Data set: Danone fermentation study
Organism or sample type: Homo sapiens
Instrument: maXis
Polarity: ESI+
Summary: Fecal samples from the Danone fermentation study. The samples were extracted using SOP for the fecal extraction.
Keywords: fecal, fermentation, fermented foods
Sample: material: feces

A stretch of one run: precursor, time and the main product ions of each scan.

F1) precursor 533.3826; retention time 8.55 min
533.3802 100
531.3911 20
531.3011 5
530.8889 5
521.3582 3
475.2531 3
413.2853 3
378.2153 3
337.1157 3
311.2270 4
310.2469 3
282.2797 12
282.2297 3
228.1341 3
225.1939 3
175.1358 3
143.0752 4
137.0980 3
135.1189 3
117.0911 8
115.0730 3
87.0427 5

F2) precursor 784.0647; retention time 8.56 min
784.0652 100
782.0837 16
781.5871 28
780.5410 12
780.4598 20
775.5421 16
750.5876 20
679.4620 19
621.4219 25
588.5308 20
563.3711 22
505.3385 22
447.2948 24
389.2530 14
273.1852 18
260.2379 23
244.1633 19
233.1715 12
175.1333 28
117.0902 42
99.0805 17
81.0317 14

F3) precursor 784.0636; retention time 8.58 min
784.0674 100
782.0866 11
781.5828 20
780.4622 13
775.5520 12
750.5837 10
737.4927 14
679.4619 19
621.4200 18
563.3770 21
505.3328 23
447.2925 18
389.2547 16
260.2368 9
233.1739 14
215.1445 11
186.1244 9
175.1313 20
157.1220 9
117.0906 31
101.0947 10
99.0798 10

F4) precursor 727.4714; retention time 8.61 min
727.4745 100
725.4983 19
724.9975 26
704.9813 3
704.4707 2
568.4899 3
361.2764 4
337.1027 2
253.8515 4
233.1760 5
229.1405 3
215.1433 3
204.1529 2
203.1280 5
200.1176 6
175.1318 4
166.1275 3
118.0981 2
117.0905 11
115.0759 2
108.0845 3
87.0433 14

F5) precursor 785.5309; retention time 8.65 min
785.5313 100
783.5587 30
783.0437 15
781.5845 8
775.5476 8
737.5027 9
679.4575 10
621.4178 18
563.3820 11
505.3407 18
447.2904 14
387.2346 7
365.1343 14
337.1060 13
331.2250 11
302.2092 10
291.2180 9
244.1672 8
186.1258 13
175.1335 9
115.0766 9
99.0777 9

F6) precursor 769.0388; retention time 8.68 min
769.0361 100
767.5146 32
767.0640 23
766.5574 27
765.5308 28
750.5805 31
749.0176 20
748.5128 45
589.5376 28
588.5325 41
563.3879 24
475.2915 18
337.1041 26
313.1992 19
260.2377 29
243.2135 23
175.1334 56
157.1208 23
115.0732 18
101.0946 21
99.0778 19
87.0426 38

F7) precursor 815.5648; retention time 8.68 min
815.5610 100
813.5865 17
813.0902 13
812.5724 4
811.5937 5
811.4796 3
805.0684 3
796.6761 4
795.5410 4
725.4059 3
583.3947 3
563.3743 3
365.1415 3
337.1074 3
291.2230 3
282.2794 3
264.2693 5
255.1594 3
244.1714 3
175.1262 3
117.0919 4
99.0797 4

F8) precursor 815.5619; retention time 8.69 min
815.5613 100
813.5847 26
813.5135 4
813.0862 25
812.6121 3
812.5583 3
811.4758 3
805.0722 3
796.6677 3
634.6067 3
505.3330 3
447.2944 2
273.1889 4
264.2678 3
244.1681 4
233.1766 3
215.1440 5
186.1253 2
175.1307 6
117.0902 6
99.0795 3
87.0452 3

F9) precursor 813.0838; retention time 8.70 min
813.0859 73
811.5728 19
811.4774 17
810.6044 26
810.4659 47
809.5877 46
809.4645 100
800.5331 13
796.6575 20
634.6160 11
563.3710 11
497.3212 19
471.3463 18
447.2932 13
365.1336 21
264.2650 31
252.2658 15
233.1749 14
175.1322 11
157.1186 14
117.0898 51
81.0317 19

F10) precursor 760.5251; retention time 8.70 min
758.5224 28
758.0118 78
757.4988 100
756.9982 94
756.4954 21
727.9694 15
563.3869 14
475.2910 15
338.1115 26
337.1037 33
273.1871 23
262.1923 16
233.1777 25
229.1405 18
200.1232 30
175.1325 16
157.1218 53
117.0919 52
101.0941 31
99.0793 29
87.0431 43
81.0309 15

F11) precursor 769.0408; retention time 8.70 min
769.0399 100
767.0571 24
766.5563 66
766.4985 32
765.5144 56
750.5970 72
749.5172 37
749.0128 39
748.4987 39
737.5075 24
505.3336 25
349.2625 25
287.1873 27
260.2352 58
200.1274 23
184.0734 47
157.1194 27
117.0939 60
115.0789 25
99.0808 31
87.0448 76
81.0302 29

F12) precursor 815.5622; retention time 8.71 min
815.5629 100
813.5883 24
813.0858 21
812.5790 3
805.5837 2
805.0728 2
796.6578 3
563.3802 2
497.3183 2
447.2964 2
337.1084 2
302.2069 2
273.1885 3
264.2729 2
244.1693 2
233.1751 3
215.1406 2
186.1254 2
175.1330 3
117.0902 6
87.0447 2
81.0313 2

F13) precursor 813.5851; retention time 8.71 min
813.5850 100
811.5902 16
811.5112 17
810.6129 15
810.4672 16
809.5984 13
809.4641 19
737.5099 11
679.4562 12
622.4235 11
621.4157 14
505.3423 11
497.3232 19
447.2944 18
355.0305 10
353.0121 14
337.1066 14
273.1854 13
186.1247 17
175.1361 21
117.0919 27
81.0325 15

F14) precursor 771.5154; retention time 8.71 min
771.5172 100
769.5438 25
769.0381 18
768.5257 5
768.0253 4
749.5059 4
748.5233 4
679.4609 7
621.4192 4
588.5371 4
563.3683 4
505.3312 4
337.1060 7
258.1637 6
244.1668 5
243.1628 4
215.1419 6
117.0927 12
115.0768 5
101.0943 4
87.0450 6
81.0320 4

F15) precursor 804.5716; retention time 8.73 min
795.5447 16
727.4208 17
679.4567 24
621.4241 30
541.2283 18
505.3360 26
447.2900 31
389.2614 21
355.0284 100
331.2278 19
302.2049 30
291.2146 29
273.1881 33
244.1657 43
233.1762 38
215.1451 43
186.1232 37
175.1317 48
157.1209 16
117.0900 81
115.0754 29
99.0801 20

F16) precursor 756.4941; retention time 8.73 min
756.4942 100
754.5963 7
754.5165 32
754.0159 24
753.5811 3
752.5673 3
752.5339 3
733.9913 5
733.4918 8
694.5653 4
598.5465 3
365.1342 6
338.1056 5
337.1037 19
287.1888 3
258.1612 6
233.1749 4
229.1419 4
145.0833 4
99.0797 3
87.0443 21
81.0314 4

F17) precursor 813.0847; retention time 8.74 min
813.0807 100
811.1096 16
810.6034 22
795.5499 10
737.4964 22
679.4626 22
622.4292 9
621.4227 14
564.3796 10
563.3754 21
506.3357 12
505.3362 22
448.3007 11
447.2951 17
445.2790 10
429.2812 10
389.2592 13
273.1850 16
244.1630 9
233.1723 16
175.1328 21
117.0894 36

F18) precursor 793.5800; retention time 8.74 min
791.5718 17
791.0814 11
789.5365 10
541.3947 11
465.3401 14
349.2585 10
337.1064 10
320.2413 10
291.2163 25
262.1945 24
234.1769 17
233.1740 61
215.1616 10
204.1538 40
175.1332 100
166.1288 31
159.1363 11
157.1218 30
117.0899 86
115.0752 24
108.0854 17
99.0812 30

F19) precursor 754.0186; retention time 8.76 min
754.0154 100
752.2319 6
752.0396 18
751.5330 39
750.8294 6
750.5195 9
734.0007 7
733.4883 9
475.2941 6
417.2415 7
338.1073 6
337.1027 39
291.2098 5
267.1788 6
258.1656 12
203.1296 10
175.1359 7
145.0853 9
108.0892 7
95.0502 6
87.0437 54
81.0310 10

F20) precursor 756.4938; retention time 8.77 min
756.4966 100
754.5984 4
754.5216 29
754.0210 24
753.9350 2
753.5726 3
753.4833 2
752.5757 2
735.0327 2
734.0045 3
733.4887 3
719.5404 2
517.4035 2
365.1295 2
338.1088 2
337.1074 18
233.1879 2
229.1447 3
203.1336 3
145.0865 2
117.0908 2
87.0450 18

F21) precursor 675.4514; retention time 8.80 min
675.4545 73
673.5291 11
673.4720 14
672.9680 25
672.5209 6
537.4948 13
366.1354 11
365.1350 100
359.2885 6
358.2816 30
357.2786 89
357.2349 11
337.1023 36
337.0560 8
300.2622 10
299.2590 67
283.2668 10
215.1778 6
207.1341 8
201.1679 6
149.1304 7
101.0956 8

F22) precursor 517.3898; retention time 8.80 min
517.3878 100
515.4233 10
515.3569 44
514.3372 3
499.4428 3
459.4153 3
278.1584 3
253.1416 3
236.1330 4
235.1270 34
234.1166 6
233.1889 3
233.1130 35
229.1509 3
217.0890 3
178.0886 3
173.1287 3
165.0886 3
129.0476 3
118.0738 3
117.9916 3
85.1025 3

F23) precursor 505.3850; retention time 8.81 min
505.3896 100
503.4093 4
503.2886 24
503.0839 3
502.3889 3
502.3600 2
486.3734 5
458.2133 3
457.2551 3
449.6728 3
399.2405 3
378.3784 4
364.3134 3
337.1084 4
311.1229 3
289.1844 3
282.2765 2
264.2656 4
226.0892 3
206.1042 3
203.1471 4
81.0686 3

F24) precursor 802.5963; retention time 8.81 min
801.0370 57
800.5398 55
795.5363 28
679.4617 30
621.4149 42
563.3741 43
505.3353 44
447.2940 41
389.2496 35
331.2287 26
302.2078 43
273.1854 52
244.1650 52
233.1748 35
215.1441 71
186.1248 44
175.1319 66
157.1209 29
117.0904 100
115.0759 34
101.0955 26
99.0797 38

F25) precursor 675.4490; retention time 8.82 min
675.4489 82
673.4684 28
672.9734 19
672.4567 12
538.5065 7
537.4945 10
366.1439 7
365.1355 100
358.3056 8
358.2831 7
357.2781 56
338.1034 6
337.1058 35
300.2583 10
299.2552 27
215.1746 6
206.1439 7
203.1299 5
187.1483 5
157.1239 12
99.0817 11
87.0469 8

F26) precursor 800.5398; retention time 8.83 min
800.5338 100
798.5673 31
798.0654 33
777.5381 20
679.4617 35
621.4197 31
563.3810 29
505.3328 40
447.2903 33
389.2568 25
302.2060 23
273.1852 38
244.1642 24
233.1743 25
215.1453 43
186.1232 25
175.1321 43
157.1218 21
117.0895 45
115.0756 38
101.0950 28
99.0800 32

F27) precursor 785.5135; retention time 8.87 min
785.5191 100
783.6095 5
783.5436 34
783.0385 32
782.5862 4
781.5925 4
781.5474 3
766.5082 2
763.0091 4
762.5070 6
475.2995 3
417.2468 4
345.2174 3
337.0979 3
287.1827 8
258.1720 5
229.1417 5
203.1260 6
200.1217 7
175.1333 3
117.0927 4
87.0442 24

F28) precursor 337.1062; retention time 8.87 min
337.1046 100
217.2664 1
135.1261 1
128.1023 1
111.0812 1
102.0934 1

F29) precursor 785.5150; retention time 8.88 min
785.5166 100
783.5432 49
783.4449 2
783.0344 43
763.5192 3
763.0084 3
762.5066 4
445.2264 3
337.1083 3
287.1833 2
258.1615 4
229.1410 3
203.1309 5
200.1244 2
175.1319 2
145.0877 3
117.0922 4
115.0756 2
101.0952 2
99.0801 2
87.0447 15
81.0317 4

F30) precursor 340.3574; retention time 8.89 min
340.3554 100
338.3396 6
338.1074 25
324.4029 1
321.3161 3
313.2365 1
305.3773 2
188.1667 1
167.1460 1
163.0792 8
158.1557 2
139.1107 1
139.0405 1
117.0929 1
116.0435 1
111.1167 1
111.1024 1
105.0347 2
93.0714 1
85.1018 1
83.0852 1
81.0667 1

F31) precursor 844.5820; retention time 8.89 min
844.5829 100
842.6100 18
842.1055 18
841.5699 7
841.2393 4
841.0956 2
840.6320 2
685.6592 3
684.6492 3
679.4547 3
666.6360 3
621.4142 5
447.2924 3
365.1340 4
313.1979 2
282.2759 2
233.1746 2
175.1341 3
117.0920 2
115.0749 2
99.0802 3
87.0420 2

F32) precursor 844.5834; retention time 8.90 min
844.5815 100
842.6071 13
842.1042 14
841.6478 3
841.5793 2
840.8995 3
737.5051 2
684.6431 3
621.4214 4
505.3332 3
447.2898 2
389.2515 3
360.2479 2
273.1887 3
244.1676 1
233.1760 2
215.1463 2
186.1246 1
175.1317 3
157.1229 1
117.0926 3
99.0791 1

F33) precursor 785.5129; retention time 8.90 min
785.5160 100
783.9520 2
783.5360 36
783.0371 30
781.5290 2
763.5198 2
763.0209 7
762.5141 6
737.4944 2
445.2325 2
341.1976 2
287.1858 3
258.1657 3
229.1402 3
203.1255 3
200.1207 4
175.1319 2
157.1231 2
101.0943 2
99.0800 2
87.0435 18
81.0309 2

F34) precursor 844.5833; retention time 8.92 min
844.5822 100
842.6069 16
842.1053 17
841.5710 2
841.1013 1
833.5938 2
795.5501 1
738.4994 1
737.5040 2
679.4604 3
621.4152 2
563.3771 3
505.3307 3
447.2943 3
389.2527 2
313.2027 1
273.1922 1
215.1445 1
186.1239 1
175.1320 3
117.0920 3
99.0799 1

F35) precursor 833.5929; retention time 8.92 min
795.5355 20
737.4991 33
679.4600 34
621.4144 37
563.3723 38
505.3357 28
447.2944 34
389.2480 20
331.2259 24
302.2065 47
273.1861 59
244.1654 80
233.1752 67
215.1454 71
186.1238 35
175.1327 79
157.1195 21
117.0904 100
115.0739 25
101.0966 39
99.0796 35
81.0305 29

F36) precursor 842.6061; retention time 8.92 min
842.6060 100
840.6339 10
839.6210 14
796.5418 8
795.5473 15
738.5030 8
737.4984 18
679.4556 15
622.4224 8
621.4152 14
564.3825 9
563.3770 15
505.3321 20
447.2913 15
389.2516 15
302.2161 7
233.1736 13
215.1448 8
175.1321 13
157.1192 8
117.0902 27
99.0799 8

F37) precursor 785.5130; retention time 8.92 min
785.5159 100
783.8635 2
783.5423 35
783.0359 24
781.5639 2
763.0029 2
762.5287 6
733.4954 3
649.4219 2
445.2321 2
359.2191 2
261.1651 3
229.1386 3
226.1077 2
203.1299 5
166.1272 2
157.1192 2
117.0874 2
115.0761 2
97.0632 2
88.0472 3
87.0435 18

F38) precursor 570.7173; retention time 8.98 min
570.7198 100
568.5739 5
567.5720 11
563.3866 4
447.2862 3
438.7914 3
437.7781 3
331.2068 3
328.3362 3
312.3203 5
311.3174 11
310.3210 3
302.2063 3
291.2185 2
283.2853 10
282.2817 4
267.1769 5
255.1523 3
175.1353 5
157.1064 6
117.0882 4
81.0312 6

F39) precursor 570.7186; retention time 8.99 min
570.7184 100
568.5753 7
567.5720 12
387.2322 3
337.1061 6
331.2121 2
313.2711 3
312.3174 13
311.3129 10
310.3143 6
284.2896 5
283.2790 10
282.2777 5
273.1898 5
215.1210 3
186.1222 6
176.0947 3
157.1155 3
145.1080 3
115.0772 3
99.0800 2
81.0321 5

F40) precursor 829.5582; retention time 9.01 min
829.5598 100
827.5836 24
827.0850 19
737.5023 32
679.4614 30
621.4200 38
563.3777 35
505.3353 35
447.2906 38
389.2484 28
273.1850 29
244.1655 20
233.1741 27
215.1441 33
186.1240 18
175.1328 32
157.1207 23
117.0895 49
115.0747 18
101.0957 32
99.0793 30
87.0435 20

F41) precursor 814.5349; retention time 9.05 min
814.5378 100
812.5587 29
812.0586 26
811.6360 4
811.5757 3
810.6059 3
792.5286 3
792.0320 8
791.5264 2
762.5084 2
652.5873 2
417.2430 2
345.2321 2
337.1040 3
313.1953 2
229.1442 5
203.1240 3
200.1216 3
117.0931 3
101.0946 2
87.0439 23
81.0319 3

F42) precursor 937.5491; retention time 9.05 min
937.5491 100
935.6915 2
935.5359 29
935.4574 2
934.6498 3
883.4910 2
882.4865 3
881.4907 6
825.4291 2
808.4243 3
807.4108 8
766.5650 2
765.5688 4
751.3574 4
749.3342 2
735.4387 2
706.3518 2
705.3375 2
677.2742 2
396.0234 2
251.1289 2
175.1330 2

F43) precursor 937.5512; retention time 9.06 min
937.5503 100
935.7012 2
935.5337 19
935.4455 1
882.5000 3
881.5148 1
881.4739 2
843.5124 1
842.4981 1
835.4823 1
808.4161 2
807.4180 6
779.4455 1
766.5715 2
765.6094 1
751.3492 2
723.3677 2
706.3405 1
696.2918 1
649.2986 1
337.1071 1
251.1215 2

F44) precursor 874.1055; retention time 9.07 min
874.1071 100
872.6026 12
872.1255 12
871.6321 16
871.1257 22
853.5931 3
795.5528 4
737.5123 3
679.4596 2
621.4197 2
563.3833 6
505.3351 3
447.2860 2
389.2551 3
331.2292 3
244.1673 3
233.1752 3
175.1326 4
157.1234 2
117.0926 7
115.0752 2
81.0317 3

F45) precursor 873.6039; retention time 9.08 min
873.6047 100
871.6285 24
871.1246 15
870.6223 3
869.6477 2
869.6070 2
853.5867 2
795.5446 3
737.5034 3
680.4697 2
679.4563 3
621.4221 3
593.2712 2
583.3929 2
447.2932 4
389.2471 3
233.1780 2
215.1462 2
175.1312 3
117.0900 5
99.0802 3
81.0300 4

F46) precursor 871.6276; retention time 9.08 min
871.6220 100
869.6569 22
868.6539 19
867.7025 15
863.1138 18
853.5842 20
795.5430 18
681.4803 13
679.4596 16
622.4242 15
621.4214 19
563.3717 25
505.3430 19
447.2845 19
389.2461 12
331.2264 17
313.1999 13
233.1732 21
175.1333 21
117.0919 14
101.0915 13
87.0440 19

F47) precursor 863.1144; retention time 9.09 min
795.5426 31
737.4955 25
679.4633 31
621.4191 38
563.3779 35
505.3402 26
447.2930 27
389.2555 25
302.2108 33
291.2164 28
273.1874 53
244.1669 35
233.1748 33
215.1461 41
186.1223 39
175.1320 96
117.0900 100
115.0748 31
108.0852 25
101.0955 22
99.0802 33
81.0304 25

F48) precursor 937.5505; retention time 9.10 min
937.5510 100
935.6909 2
935.5323 6
934.6101 2
933.6609 2
882.4941 3
881.4856 5
826.4380 3
825.4188 2
807.4203 8
806.4213 2
766.6036 3
765.5721 9
752.3604 5
751.3508 8
677.2818 6
396.0312 2
395.0224 3
337.1040 3
307.2592 2
251.1189 2
87.0463 2

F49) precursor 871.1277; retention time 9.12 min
871.1246 100
869.1529 14
868.6395 21
853.5869 17
795.5433 11
738.5039 10
737.5014 21
680.4703 10
679.4557 20
621.4165 22
564.3818 9
563.3773 15
505.3350 15
447.2953 25
389.2514 15
302.2051 9
273.1889 10
244.1653 11
175.1321 23
157.1107 10
117.0903 25
81.0307 12

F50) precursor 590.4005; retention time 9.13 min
590.4016 100
588.5508 45
588.4827 5
588.3885 6
587.5487 78
583.8887 3
563.3781 3
447.2882 6
389.2508 4
380.2439 6
310.3120 5
305.8722 4
305.1666 3
303.1602 3
273.1853 3
267.1735 6
244.1738 3
233.1737 5
186.1207 6
175.1319 6
117.0909 4
81.0298 4

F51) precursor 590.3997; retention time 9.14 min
590.4006 100
588.5541 31
588.4105 4
587.5471 47
587.4965 5
564.3763 3
563.3875 3
505.3279 4
447.2955 5
438.2943 3
389.2552 6
310.3108 4
305.8746 5
286.1858 3
273.1930 4
248.1649 3
247.8334 2
186.1243 6
175.1347 3
117.0902 6
115.0722 2
81.0304 5

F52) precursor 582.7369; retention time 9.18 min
563.3765 43
506.3324 31
505.3336 54
496.3322 35
467.3075 46
448.2981 31
447.2941 52
409.2604 33
389.2553 39
351.2228 35
299.1635 36
248.1672 32
247.8298 81
244.1666 82
233.1744 39
228.8168 35
186.1235 58
175.1336 33
166.1258 30
157.1207 43
117.0902 100
81.0320 62

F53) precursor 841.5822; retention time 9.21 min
841.5825 100
839.9196 9
839.6012 19
839.2614 9
839.1086 16
838.6046 19
821.5627 8
821.0503 32
820.5510 20
777.5496 6
766.4915 6
758.0324 8
642.6255 6
601.4411 7
435.2972 6
365.1390 13
287.1815 6
261.1681 6
229.1397 9
203.1257 13
117.0900 12
87.0436 74

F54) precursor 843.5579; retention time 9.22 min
843.5580 100
841.9113 4
841.6755 4
841.5807 42
841.2443 5
841.0786 35
840.9137 4
839.6157 5
822.0530 2
821.5687 2
821.0542 4
820.5629 4
287.6891 3
258.1652 3
229.1411 3
203.1255 4
200.1181 2
175.1302 2
157.1241 3
117.0917 4
87.0442 25
81.0317 3

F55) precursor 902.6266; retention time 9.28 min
902.6270 100
900.6519 24
900.1508 20
900.0507 1
899.6537 4
899.1350 2
795.5591 2
737.5075 2
679.4630 2
621.4222 2
563.3784 1
505.3384 2
447.2859 1
389.2624 2
291.2168 1
273.1805 2
233.1747 3
186.1221 2
175.1308 3
117.0900 3
99.0818 2
87.0432 3

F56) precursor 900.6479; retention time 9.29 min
900.6495 100
899.1473 9
898.6661 11
897.6796 15
896.7045 18
896.6414 9
853.6061 12
795.5402 16
737.5123 22
735.4908 15
679.4604 28
622.4230 10
621.4107 23
563.3743 28
505.3353 12
447.2948 14
389.2489 16
313.2015 11
273.1856 11
117.0911 17
99.0803 12
81.0309 11

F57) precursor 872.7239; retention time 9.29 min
871.1208 29
870.6061 19
870.1091 10
869.6606 9
712.6814 9
711.6669 53
710.6641 100
693.6595 15
692.6573 74
679.4676 15
674.6383 8
593.2760 10
592.2656 7
564.3739 7
533.2579 9
389.2484 8
298.2750 8
280.2644 35
262.2520 23
175.1324 12
117.0926 7
87.0428 10

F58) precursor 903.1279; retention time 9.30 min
903.1273 100
901.6245 14
901.1507 12
900.6482 20
900.1493 20
899.6608 3
892.1418 2
891.6374 2
854.5897 1
795.5470 2
737.4978 2
679.4630 3
621.4128 3
563.3791 2
505.3353 4
447.2962 2
389.2479 2
331.2104 1
233.1736 1
186.1230 1
175.1354 2
117.0896 3

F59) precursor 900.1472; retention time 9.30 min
900.1442 100
898.6442 12
898.1741 15
897.6765 16
896.6873 9
895.7012 13
853.5937 11
795.5456 21
738.5063 8
737.5026 23
735.4833 8
679.4636 16
622.4213 9
621.4233 13
563.3787 22
505.3351 12
447.2870 11
389.2477 16
233.1763 10
175.1313 21
117.0898 28
87.0435 8

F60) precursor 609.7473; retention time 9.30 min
609.7458 100
607.4193 3
606.4376 3
606.3729 3
602.4210 7
564.3807 5
563.3976 3
505.3371 5
467.3094 5
447.2883 4
408.2546 3
313.1968 4
302.2079 3
295.1940 3
267.1755 4
255.1599 3
247.8286 5
233.1738 4
186.1287 5
175.1303 4
135.1001 3
117.0888 4

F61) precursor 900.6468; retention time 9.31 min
900.6486 100
898.1670 10
897.6675 15
854.5875 10
853.5813 16
795.5407 27
738.5047 10
737.5032 26
679.4623 24
622.4285 9
621.4200 30
563.3769 25
506.3384 10
505.3350 24
447.2963 15
389.2504 24
233.1756 13
175.1315 17
157.1234 10
117.0904 21
115.0757 13
99.0797 10

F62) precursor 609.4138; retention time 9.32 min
609.4136 100
607.7617 4
607.5043 3
606.4783 3
563.3749 3
505.3443 4
447.2916 6
438.2863 4
389.2529 4
331.2076 4
302.7145 4
273.1837 4
248.1621 5
247.8293 6
244.1651 6
233.1737 4
228.8252 3
215.1456 7
186.1249 6
175.1262 4
157.1080 4
117.0911 7

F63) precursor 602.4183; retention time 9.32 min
563.3788 32
505.3339 41
467.8166 30
467.3105 27
447.2898 64
411.3617 31
409.2672 27
389.2520 55
380.2450 30
319.1879 100
302.2099 28
273.1894 49
267.1779 65
247.8329 30
244.1661 48
233.1753 46
215.1456 64
186.1236 52
117.0894 64
115.0757 36
99.0796 87
81.0295 47
